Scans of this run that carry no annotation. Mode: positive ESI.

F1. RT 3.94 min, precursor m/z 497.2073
strong (>30%): 401.2452 419.2445 465.2126 479.2350
medium (5-30%): 197.0608 447.1916
weak (<5%): 441.1849

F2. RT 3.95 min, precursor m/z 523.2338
strong (>30%): 463.1248 465.2574 505.3916 506.2830
medium (5-30%): 251.1092 335.2140 393.3348 409.2933 461.2821 504.4350

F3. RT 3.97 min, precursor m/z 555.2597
strong (>30%): 497.2039
medium (5-30%): 425.2519 465.2690 467.3013 495.3754 536.7731 537.4096 538.4209 546.8019
weak (<5%): 309.2193

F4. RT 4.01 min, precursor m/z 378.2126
strong (>30%): 99.0774 156.9728 360.1559 361.2619 378.2099
medium (5-30%): 97.0850 111.1468 113.0760 115.0703 248.0707

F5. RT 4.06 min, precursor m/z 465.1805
strong (>30%): 387.2035 409.1221 433.2009
weak (<5%): 331.1577

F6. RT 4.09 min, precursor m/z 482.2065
strong (>30%): 465.1873
medium (5-30%): 463.3363 464.2673
weak (<5%): 351.1623 421.2529

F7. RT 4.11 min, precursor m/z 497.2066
strong (>30%): 401.2026 419.1963 465.1635
medium (5-30%): 197.0396 447.1502 479.1884
weak (<5%): 441.1212

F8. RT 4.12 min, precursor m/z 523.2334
strong (>30%): 465.1871
medium (5-30%): 295.2899 351.2547 391.4784 393.3342 409.4105 463.3137 505.3084 506.3887 514.6669

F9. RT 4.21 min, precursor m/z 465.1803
strong (>30%): 387.2419 409.1069 433.1567

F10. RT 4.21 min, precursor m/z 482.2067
strong (>30%): 465.2592
medium (5-30%): 464.5620

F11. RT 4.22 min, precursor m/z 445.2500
strong (>30%): 427.3098 428.2661 429.1753 436.7830
medium (5-30%): 271.2342 313.1790 385.1533 399.3116 409.1200 410.2274

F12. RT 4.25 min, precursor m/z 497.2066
strong (>30%): 401.2337 419.2045 465.1778
medium (5-30%): 197.0612 441.1674 447.1905 479.2047

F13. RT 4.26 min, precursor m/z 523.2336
strong (>30%): 465.1816
medium (5-30%): 295.1963 393.2942 435.3284 463.2593 505.2724
weak (<5%): 514.0000

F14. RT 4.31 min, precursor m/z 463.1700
strong (>30%): 407.1028 463.1651
medium (5-30%): 275.0088 351.0404

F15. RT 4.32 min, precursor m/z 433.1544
strong (>30%): 377.0835
medium (5-30%): 321.0269
weak (<5%): 347.0575 415.2377

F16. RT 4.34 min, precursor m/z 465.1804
strong (>30%): 387.2130 409.1270 433.1416
weak (<5%): 331.1860

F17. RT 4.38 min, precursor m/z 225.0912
strong (>30%): 197.0784
medium (5-30%): 165.0554 207.1315

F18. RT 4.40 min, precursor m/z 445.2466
strong (>30%): 427.2740 428.2392 429.1197 436.7725
medium (5-30%): 385.0427 387.2717 399.2227 401.1679 409.1202 426.5013

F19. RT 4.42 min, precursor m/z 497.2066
strong (>30%): 401.2361 419.1927 465.1841
medium (5-30%): 197.0654 441.1834 447.1748 479.2330

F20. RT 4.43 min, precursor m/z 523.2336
strong (>30%): 465.1774
medium (5-30%): 505.5283

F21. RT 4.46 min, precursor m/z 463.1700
strong (>30%): 407.1028
medium (5-30%): 275.0087 351.0403 463.1653

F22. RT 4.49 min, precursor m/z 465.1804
strong (>30%): 387.1836 409.1506 433.1222

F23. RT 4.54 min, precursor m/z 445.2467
strong (>30%): 427.4181 428.2090 429.1178 436.8365
medium (5-30%): 123.1069 239.1450 315.1921 387.1359 399.3257 426.7438

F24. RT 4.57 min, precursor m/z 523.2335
strong (>30%): 465.1560
medium (5-30%): 463.3149

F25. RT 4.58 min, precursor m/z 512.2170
strong (>30%): 495.2840
medium (5-30%): 467.2531 494.3385
weak (<5%): 503.2769

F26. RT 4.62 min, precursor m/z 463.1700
strong (>30%): 407.1024 463.1643
medium (5-30%): 275.0083 351.0401

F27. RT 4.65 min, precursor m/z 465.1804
strong (>30%): 387.1960 409.0973 433.1280
medium (5-30%): 465.1744

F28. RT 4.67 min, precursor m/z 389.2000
strong (>30%): 333.1367 389.1975
medium (5-30%): 175.0157 332.1346
weak (<5%): 277.0742

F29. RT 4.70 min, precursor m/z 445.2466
strong (>30%): 387.0851 415.3335 427.5033 428.3521 429.2019
medium (5-30%): 395.3408 403.3438 420.1071 433.9924 436.9198

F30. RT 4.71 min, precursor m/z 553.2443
strong (>30%): 495.2185
medium (5-30%): 309.2384 323.2912 365.1957 423.3423 465.3585 493.3156 535.4506
weak (<5%): 237.1272 367.2108

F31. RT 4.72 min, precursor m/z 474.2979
strong (>30%): 387.2249 439.1141 457.2668
medium (5-30%): 123.1636 169.1543 255.1532 397.2997 411.2254 455.4585 456.4203

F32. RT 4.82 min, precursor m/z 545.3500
strong (>30%): 527.3832 528.3574
medium (5-30%): 269.1562 415.2371 457.2439 485.4050 487.4049 510.3935 513.3899 526.4724

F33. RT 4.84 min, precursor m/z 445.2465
strong (>30%): 427.3174 428.2664 429.1377 436.6559
medium (5-30%): 385.1318 387.2817 399.3604 400.9704 409.4608 410.2101

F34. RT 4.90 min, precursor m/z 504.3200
strong (>30%): 375.1725 431.2354
medium (5-30%): 97.0646 113.0597 319.1103 487.2987
weak (<5%): 99.0438

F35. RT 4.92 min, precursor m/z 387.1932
strong (>30%): 331.1312
medium (5-30%): 175.0158 231.0785 275.0682 387.1954

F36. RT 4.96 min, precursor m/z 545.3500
strong (>30%): 415.2031 485.2607 510.3657 527.2692 528.3297
medium (5-30%): 355.2540 457.3203 486.7042 487.3889 499.1295

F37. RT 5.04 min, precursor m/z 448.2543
strong (>30%): 318.2894 430.3378 431.2248
medium (5-30%): 97.0640 99.0433 115.0428 157.0944 168.9790 413.3114 429.3915

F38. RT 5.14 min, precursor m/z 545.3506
strong (>30%): 527.2012 528.2219
medium (5-30%): 225.1368 355.2465 399.2412 469.4491 478.3400 487.1793 489.1717 510.1578

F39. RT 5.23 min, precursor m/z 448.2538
strong (>30%): 318.2446 430.4992 431.2685
medium (5-30%): 97.1258 109.0514 113.0172 115.1420 169.0518 355.7654 413.2538

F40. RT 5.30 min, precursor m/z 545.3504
strong (>30%): 536.3431
medium (5-30%): 275.2458 277.8935 322.1699 365.9553 500.8751 507.9319 527.3827 528.2960 537.0402

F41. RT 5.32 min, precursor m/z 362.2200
strong (>30%): 269.2809 270.2357 344.3720 345.1594
medium (5-30%): 99.1151 113.0537 157.1032 171.1639 203.1841 288.2292

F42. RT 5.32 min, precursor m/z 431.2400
strong (>30%): 319.1098 375.1725
medium (5-30%): 245.0941

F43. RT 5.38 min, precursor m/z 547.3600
strong (>30%): 362.2536 487.2835 529.4124 530.3113
medium (5-30%): 417.2896 459.3253 489.3291 503.3798 512.1142 528.6629

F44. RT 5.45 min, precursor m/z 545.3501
strong (>30%): 415.3292 527.3340 528.3172 536.7831
medium (5-30%): 349.3676 471.3215 487.1262 489.3458 509.3039 510.2870

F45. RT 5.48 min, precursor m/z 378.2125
strong (>30%): 99.1387 360.2612 361.1648 378.2160
medium (5-30%): 97.0458 115.1035 123.1217 157.0693 248.2193 322.0974

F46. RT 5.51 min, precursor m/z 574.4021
strong (>30%): 539.2549 557.3434 565.1855 574.3974
medium (5-30%): 497.2486 514.2685 556.3857 565.9565
weak (<5%): 521.2328

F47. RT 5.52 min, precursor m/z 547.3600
strong (>30%): 529.3339 530.3804
medium (5-30%): 417.3423 433.4105 487.2467 488.1704 489.3463 511.2428 512.3082 538.5609

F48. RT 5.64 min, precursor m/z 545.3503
strong (>30%): 272.2895 273.2646
medium (5-30%): 274.3173 282.8163 297.1549 325.2915 417.3527 469.3373 510.1690 527.3865

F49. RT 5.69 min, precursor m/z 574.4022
strong (>30%): 539.2778 556.4913 557.3661
medium (5-30%): 401.2872 487.3552 497.4143 514.3680 524.8508 555.5860 566.1942

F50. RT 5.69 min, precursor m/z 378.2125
strong (>30%): 97.0887 99.1157 113.0953 115.1084 157.1736 248.2065 322.1725 360.2259 361.2296
medium (5-30%): 342.8303

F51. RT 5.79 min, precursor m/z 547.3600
strong (>30%): 529.3264 530.3797 547.3624
medium (5-30%): 417.2470 418.2467 487.3743 489.3903 511.4065 512.3671 538.2820

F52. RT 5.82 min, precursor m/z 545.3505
strong (>30%): 184.1133 486.3416 510.4167 526.2980 527.2919 528.3362
medium (5-30%): 186.1464 273.2073 469.8803 485.2296

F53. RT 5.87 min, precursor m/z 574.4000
strong (>30%): 539.2657 556.4103 557.3406
medium (5-30%): 165.0837 277.1854 401.3258 497.4118 537.9254 555.3831 565.6108

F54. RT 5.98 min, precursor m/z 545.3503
strong (>30%): 526.5062 527.3992 528.3897
medium (5-30%): 184.0901 408.1674 415.3737 429.3175 484.3719 487.2457 510.3848

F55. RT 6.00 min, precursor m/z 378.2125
strong (>30%): 99.0804 113.1255 157.0510 248.1831 322.2610 360.2811 361.1686
medium (5-30%): 123.1577 141.1605 343.1711

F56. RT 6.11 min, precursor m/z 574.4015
strong (>30%): 481.0750 487.4676 539.3278 557.3168
medium (5-30%): 444.4409 497.3373 514.3878 523.4811 555.6024 556.4039

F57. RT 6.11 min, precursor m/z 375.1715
strong (>30%): 263.0471 319.1096 375.1725

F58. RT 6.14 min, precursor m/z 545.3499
strong (>30%): 379.2065 501.2702 526.4219 527.4074 528.5028
medium (5-30%): 281.3486 399.3943 420.7115 445.4094 487.7054

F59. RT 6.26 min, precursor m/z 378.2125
strong (>30%): 360.2830 361.2189 378.2114
medium (5-30%): 97.0795 113.1499 115.0965 123.1272 157.1066 248.2039 359.2578

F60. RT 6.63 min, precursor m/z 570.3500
strong (>30%): 104.1069 184.0736
medium (5-30%): 105.1102 185.0773 186.0782 570.3521
weak (<5%): 551.3324

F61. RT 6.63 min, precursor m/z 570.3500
strong (>30%): 551.4250 552.3766
medium (5-30%): 184.0816
weak (<5%): 185.0885

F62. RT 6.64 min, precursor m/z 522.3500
strong (>30%): 184.0735 185.0771
medium (5-30%): 186.0779

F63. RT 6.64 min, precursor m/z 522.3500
strong (>30%): 184.0678 185.0629 504.4055
medium (5-30%): 186.0603 503.4556
weak (<5%): 502.4229

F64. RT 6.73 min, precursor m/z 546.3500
strong (>30%): 104.1069 184.0736 185.0773
medium (5-30%): 105.1102 186.0779 528.3365 546.3461
weak (<5%): 527.3326

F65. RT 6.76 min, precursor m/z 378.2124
strong (>30%): 99.0437 115.0656 123.1410 157.1612 359.3970 360.2943 361.2849
medium (5-30%): 113.1186 248.1599 343.2735

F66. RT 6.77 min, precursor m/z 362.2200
strong (>30%): 203.1890 270.1976 344.3103 345.1600
medium (5-30%): 97.0647 99.0501 101.1338 129.0942 157.1384 269.2586

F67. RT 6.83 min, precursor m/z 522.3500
strong (>30%): 184.2108 503.4390 504.2147
medium (5-30%): 185.1170

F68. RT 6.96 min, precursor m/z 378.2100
strong (>30%): 99.0771 115.0963 360.3017 361.3128
medium (5-30%): 97.0550 113.0447 157.1070 248.2380 318.2017 343.2434

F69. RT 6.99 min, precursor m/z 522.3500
strong (>30%): 104.1069 184.0735 185.0770
medium (5-30%): 105.1101 186.0779 504.3350 522.3464

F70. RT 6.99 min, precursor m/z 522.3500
strong (>30%): 504.3753
medium (5-30%): 184.0488 185.0431 503.4792
weak (<5%): 186.0734 502.3997

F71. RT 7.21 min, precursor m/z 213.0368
strong (>30%): 195.2213
medium (5-30%): 135.1572 137.0088 153.1754 155.1588 167.1948 171.1458 177.2305 185.1613 194.2478

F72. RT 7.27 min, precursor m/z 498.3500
strong (>30%): 184.0737 185.0772 186.0779
weak (<5%): 104.1070

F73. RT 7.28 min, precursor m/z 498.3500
strong (>30%): 184.0840 185.0728 479.4225 480.4055
medium (5-30%): 186.0721
weak (<5%): 478.4039

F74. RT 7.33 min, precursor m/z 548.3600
strong (>30%): 184.0693 529.4693 530.4389
medium (5-30%): 185.0735
weak (<5%): 528.5550

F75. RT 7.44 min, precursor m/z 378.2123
strong (>30%): 97.1287 99.0494 115.1526 322.1616 360.2935 361.1958
medium (5-30%): 123.1322 157.1299 248.1393 343.2218

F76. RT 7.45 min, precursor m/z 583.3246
strong (>30%): 184.0736 185.0773 198.0892
medium (5-30%): 104.1070 123.0415 155.0107 186.0781 195.0991 209.0788 267.1187

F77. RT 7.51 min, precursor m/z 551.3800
strong (>30%): 146.9821 492.3084 551.3821
medium (5-30%): 346.3338

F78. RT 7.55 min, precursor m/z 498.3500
strong (>30%): 104.1070 184.0736 185.0773
medium (5-30%): 105.1103 186.0780 480.3355 498.3465

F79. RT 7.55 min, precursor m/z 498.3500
strong (>30%): 479.3874
medium (5-30%): 104.1221 184.0986 185.0813 480.3665

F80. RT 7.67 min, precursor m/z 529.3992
strong (>30%): 104.1071 184.0738
medium (5-30%): 511.3903 529.4009

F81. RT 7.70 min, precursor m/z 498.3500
strong (>30%): 104.1069 184.0736 185.0772 186.0780
medium (5-30%): 105.1103 480.3355 498.3462

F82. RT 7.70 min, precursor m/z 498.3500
strong (>30%): 184.0733 479.4360 480.3944
medium (5-30%): 104.1427 185.0757 186.0874 478.5122
weak (<5%): 105.1235

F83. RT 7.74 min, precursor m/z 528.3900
strong (>30%): 104.1070 184.0736 528.3938
medium (5-30%): 510.3835

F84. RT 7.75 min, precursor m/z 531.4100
strong (>30%): 104.1070 184.0737 185.0773 531.4064
medium (5-30%): 105.1103 186.0780 512.3934 513.3963

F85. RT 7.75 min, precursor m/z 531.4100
strong (>30%): 512.4286 513.4114
medium (5-30%): 184.0937 185.0664 531.4021

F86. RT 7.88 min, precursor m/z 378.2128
strong (>30%): 99.0630 113.1394 115.1280 157.0877 195.1738 248.2161 359.4027 360.3226 361.2990
medium (5-30%): 343.2681

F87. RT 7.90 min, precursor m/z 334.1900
strong (>30%): 101.1155 215.1421 316.2104 317.1466
medium (5-30%): 97.0752 115.0826 149.0928 169.1930 171.0719 299.1527

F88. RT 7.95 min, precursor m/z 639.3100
strong (>30%): 527.1872 583.2498
medium (5-30%): 393.0869 394.0904 395.0924 526.1846 582.2466 639.3124

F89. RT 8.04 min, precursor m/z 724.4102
strong (>30%): 594.4631 638.4530 663.4752 664.5609 666.6428 689.4402 706.6884 707.6444 716.1669
medium (5-30%): 705.6011

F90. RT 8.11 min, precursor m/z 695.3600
strong (>30%): 184.1631 465.2222 563.3895 565.4219 635.2283 665.3545 676.6523 677.5092 678.5131 684.1743

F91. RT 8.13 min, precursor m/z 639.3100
strong (>30%): 527.1870 583.2495
medium (5-30%): 394.0904 395.0921 526.1837 582.2465 639.3121
weak (<5%): 393.0865

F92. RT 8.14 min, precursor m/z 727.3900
strong (>30%): 613.2688 669.3315 727.3854
medium (5-30%): 369.1833 614.2742 670.3367

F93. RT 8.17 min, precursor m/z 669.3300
strong (>30%): 613.3869
medium (5-30%): 369.4011 557.3354 669.3359

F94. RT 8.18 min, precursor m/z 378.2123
strong (>30%): 97.1142 99.0642 113.1177 115.0573 360.2885 361.1632
medium (5-30%): 101.0778 111.1001 123.0160 343.2953

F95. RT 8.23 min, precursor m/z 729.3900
strong (>30%): 615.2772 670.3364 671.3398
medium (5-30%): 369.1804 370.1846 375.2184 389.7618 559.2073 614.2728 729.3906

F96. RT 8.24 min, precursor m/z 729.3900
strong (>30%): 670.4689 671.4409
medium (5-30%): 669.4830

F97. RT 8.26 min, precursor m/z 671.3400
strong (>30%): 369.1830 370.1865 371.1891 558.2103 559.2126 614.2728 615.2764 671.3395
medium (5-30%): 181.0262 313.1203

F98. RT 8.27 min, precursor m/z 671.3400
strong (>30%): 614.4514 615.2924
medium (5-30%): 370.2208 558.2525 613.6550
weak (<5%): 369.2169

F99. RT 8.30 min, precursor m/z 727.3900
strong (>30%): 613.2702 669.3320 727.3865
medium (5-30%): 369.1844

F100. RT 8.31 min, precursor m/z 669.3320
strong (>30%): 313.1204 369.1830 557.2075 613.2699 669.3323
medium (5-30%): 181.0262 245.0941 283.1098

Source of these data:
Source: Homo sapiens
Mass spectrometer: LTQ Velos ETD
Method: LC-MS/MS lipidomics positive mode
Material: blood plasma
Clinical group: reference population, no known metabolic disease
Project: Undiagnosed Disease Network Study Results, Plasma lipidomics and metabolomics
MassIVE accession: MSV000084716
